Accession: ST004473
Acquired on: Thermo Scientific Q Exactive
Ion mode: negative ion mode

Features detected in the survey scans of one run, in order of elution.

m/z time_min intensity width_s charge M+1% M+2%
96.960 18.40 1.8e5 4 - - -
141.070 18.41 2.6e5 3 - - -
97.000 18.42 2.8e5 3 - - -
95.010 18.42 1.2e5 4 - - -
78.981 18.42 9.2e4 4 - - -
99.038 18.42 4.0e4 16 - - -
91.030 18.43 1.2e5 14 - - -
278.000 18.43 1.0e5 51 - - -
96.985 18.43 7.0e4 10 - - -
78.937 18.44 9.1e4 11 - - -
98.974 18.48 1.5e5 3 - - -
94.951 18.49 1.2e5 7 - - -
154.941 18.49 5.2e4 15 - - -
96.985 18.50 6.1e4 4 - - -
98.974 18.53 1.5e5 9 - - -
97.000 18.56 2.8e5 12 - - -
145.043 18.59 4.8e4 4 - - -
97.000 18.60 2.8e5 4 - - -
141.070 18.60 2.1e5 7 - - -
96.960 18.63 1.9e5 8 - - -
96.985 18.63 7.4e4 7 - - -
96.939 18.64 2.8e5 8 - - -
313.931 18.64 1.6e5 26 - - -
98.974 18.64 1.4e5 5 - - -
94.951 18.65 1.2e5 4 - - -
78.936 18.65 8.7e4 4 - - -
247.990 18.65 5.1e4 40 - - -
155.065 18.65 4.9e4 4 - - -
96.960 18.68 1.9e5 2 - - -
141.071 18.68 1.6e5 5 - - -
95.010 18.68 1.0e5 5 - - -
78.981 18.68 8.0e4 5 - - -
96.939 18.71 2.6e5 9 - - -
140.963 18.71 1.7e5 6 - - -
94.951 18.71 1.2e5 6 - - -
78.936 18.71 8.9e4 6 - - -
145.042 18.71 4.9e4 6 - - -
141.070 18.74 1.3e5 3 - - -
155.065 18.74 5.7e4 17 - - -
97.000 18.76 2.6e5 5 - - -
91.030 18.76 1.2e5 16 - - -
95.010 18.76 1.2e5 4 - - -
78.981 18.76 8.5e4 4 - - -
96.985 18.77 6.1e4 10 - - -
96.939 18.79 2.4e5 5 - - -
140.964 18.79 1.6e5 15 - - -
95.010 18.81 1.1e5 4 - - -
96.960 18.82 1.8e5 9 - - -
99.008 18.82 4.3e4 4 - - -
96.939 18.84 2.2e5 9 - - -
141.070 18.84 1.3e5 7 - - -
91.030 18.90 1.4e5 5 - - -
94.951 18.95 1.2e5 15 - - -
78.937 18.96 7.7e4 7 - - -
96.960 18.98 1.9e5 10 - - -
